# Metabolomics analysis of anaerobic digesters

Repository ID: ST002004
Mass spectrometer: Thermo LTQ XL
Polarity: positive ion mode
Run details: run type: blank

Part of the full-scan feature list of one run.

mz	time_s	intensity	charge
131.162	1303	7.6e3	-
155.154	1303	7.3e3	-
164.079	1304	2.0e4	-
194.117	1305	8.7e3	-
463.302	1305	8.2e3	-
82.970	1305	7.9e3	-
214.084	1305	5.6e3	-
287.116	1306	1.1e5	-
193.142	1307	6.3e3	-
124.086	1308	1.0e4	-
243.287	1308	5.3e3	-
165.109	1309	3.5e5	-
164.106	1309	7.6e4	-
286.106	1309	1.8e4	-
60.057	1309	7.3e3	-
155.087	1309	6.8e3	-
482.405	1309	6.2e3	-
288.118	1310	8.6e3	-
98.975	1310	6.0e3	-
146.094	1311	1.5e4	-
167.963	1311	5.5e3	-
281.189	1312	6.9e3	-
164.129	1312	6.0e3	-
164.099	1312	2.0e4	-
503.376	1312	7.8e3	-
56.049	1313	6.7e3	-
326.067	1314	1.3e4	-
138.938	1314	8.0e3	-
147.097	1314	7.5e3	-
378.321	1314	6.5e3	-
164.122	1315	1.3e4	-
206.991	1315	6.6e3	-
77.004	1315	5.3e3	-
507.327	1315	5.2e3	-
455.347	1316	1.6e4	-
164.140	1316	1.3e4	-
384.081	1316	8.8e3	-
207.159	1316	8.0e3	-
247.209	1316	7.7e3	-
438.379	1316	7.4e3	-
567.327	1316	7.1e3	-
262.201	1316	6.6e3	-
79.029	1316	5.9e3	-
59.060	1317	2.2e4	-
328.320	1317	8.5e3	-
241.049	1317	6.4e3	-
165.109	1318	3.4e5	-
268.097	1318	2.0e4	-
288.117	1318	1.1e4	-
391.224	1318	7.6e3	-
286.127	1318	7.6e3	-
158.153	1318	5.1e3	-
164.113	1319	1.1e5	-
286.119	1319	2.8e4	-
81.987	1321	2.4e4	-
114.091	1321	1.8e4	-
192.141	1321	4.3e4	-
268.103	1322	1.5e4	-
316.985	1322	9.0e3	-
164.140	1324	6.7e3	-
81.044	1325	8.6e3	-
180.978	1325	5.9e3	-
267.171	1326	7.8e3	-
98.975	1327	8.0e3	-
64.015	1328	8.2e4	-
164.103	1328	3.3e4	-
286.122	1328	1.2e4	-
165.965	1328	8.7e3	-
130.059	1328	7.5e3	-
503.375	1328	7.4e3	-
165.109	1329	3.4e5	-
164.106	1329	9.3e4	-
88.075	1329	6.2e4	-
325.073	1329	1.6e4	-
224.127	1329	1.3e4	-
286.108	1329	1.2e4	-
167.110	1329	1.1e4	-
79.990	1329	6.8e3	-
297.991	1330	1.6e4	-
172.152	1330	6.5e3	-
370.331	1330	5.2e3	-
158.985	1330	5.2e3	-
286.101	1330	9.4e3	-
286.099	1330	7.2e3	-
222.152	1330	5.6e3	-
164.099	1331	1.7e4	-
150.094	1331	1.6e4	-
546.399	1331	1.3e4	-
166.116	1331	1.1e4	-
289.111	1331	9.2e3	-
164.128	1331	7.3e3	-
167.963	1331	5.6e3	-
321.130	1331	5.5e3	-
199.188	1332	5.7e3	-
463.303	1332	5.7e3	-
316.985	1333	7.8e3	-
193.142	1333	5.3e3	-
164.092	1334	8.0e3	-
286.120	1335	1.7e4	-
105.042	1335	6.1e3	-
95.060	1336	7.5e3	-
88.075	1337	5.7e4	-
328.320	1337	7.6e3	-
80.993	1338	1.0e4	-
391.224	1338	6.1e3	-
195.122	1339	7.2e3	-
415.324	1339	6.8e3	-
609.175	1340	8.3e3	-
306.263	1340	1.1e4	-
164.079	1341	1.8e4	-
406.202	1341	1.2e4	-
207.159	1342	8.1e3	-
199.180	1344	9.8e3	-
247.209	1344	7.2e3	-
69.044	1344	6.7e3	-
155.154	1344	5.1e3	-
146.093	1345	2.4e4	-
326.067	1345	1.7e4	-
449.216	1345	1.2e4	-
120.966	1345	1.0e4	-
463.302	1345	7.4e3	-
101.071	1346	8.9e4	-
459.350	1346	1.1e4	-
82.970	1346	5.8e3	-
164.096	1347	1.2e4	-
289.111	1347	8.9e3	-
415.324	1347	8.1e3	-
88.075	1348	6.3e4	-
136.940	1348	3.9e4	-
378.321	1348	8.2e3	-
131.162	1348	7.6e3	-
182.031	1349	9.2e3	-
130.058	1349	7.2e3	-
158.984	1349	5.9e3	-
123.091	1349	3.6e5	-
112.895	1349	2.7e4	-
170.128	1349	2.4e4	-
164.140	1349	2.1e4	-
204.015	1349	7.4e3	-
356.351	1349	5.9e3	-
456.350	1349	5.8e3	-
267.172	1350	7.0e3	-
164.079	1352	2.0e4	-
59.061	1354	1.8e4	-
146.094	1354	1.3e4	-
124.095	1354	1.1e4	-
114.892	1354	1.0e4	-
382.028	1354	5.2e3	-
286.107	1355	1.4e4	-
98.975	1355	6.0e3	-
114.091	1356	1.5e4	-
81.044	1356	1.1e4	-
56.049	1356	7.5e3	-
370.331	1356	5.2e3	-
164.106	1357	6.7e4	-
326.067	1357	1.1e4	-
151.096	1357	1.0e4	-
119.089	1357	6.2e3	-
325.072	1358	1.5e4	-
77.071	1358	1.0e4	-
243.287	1358	8.4e3	-
67.029	1358	6.7e3	-
165.109	1358	3.2e5	-
80.993	1358	5.4e3	-
356.352	1359	6.2e3	-
206.991	1360	6.7e3	-
77.004	1360	6.2e3	-
571.219	1361	7.6e3	-
60.057	1362	1.1e4	-
247.209	1362	8.7e3	-
455.347	1363	1.5e4	-
251.185	1363	6.9e3	-
267.171	1364	9.6e3	-
287.116	1365	1.0e5	1
88.075	1365	6.4e4	-
81.987	1365	2.4e4	-
503.376	1365	7.9e3	-
69.044	1365	5.8e3	-
207.159	1366	6.8e3	-
262.201	1366	6.2e3	-
195.122	1366	6.1e3	-
435.250	1367	1.6e4	-
138.938	1367	8.2e3	-
60.063	1368	2.1e4	-
114.091	1368	1.6e4	-
268.102	1368	1.2e4	-
120.966	1368	1.1e4	-
325.072	1368	1.8e4	-
256.964	1368	9.8e3	-
104.107	1368	8.4e3	-
95.060	1370	7.8e3	-
328.320	1370	6.2e3	-
178.125	1371	1.8e4	-
131.081	1371	6.1e3	-
192.141	1372	3.4e4	-
60.057	1372	5.9e3	-
164.114	1373	6.1e4	-
123.091	1374	3.5e5	-
289.112	1374	1.1e4	-
61.047	1374	6.6e3	-
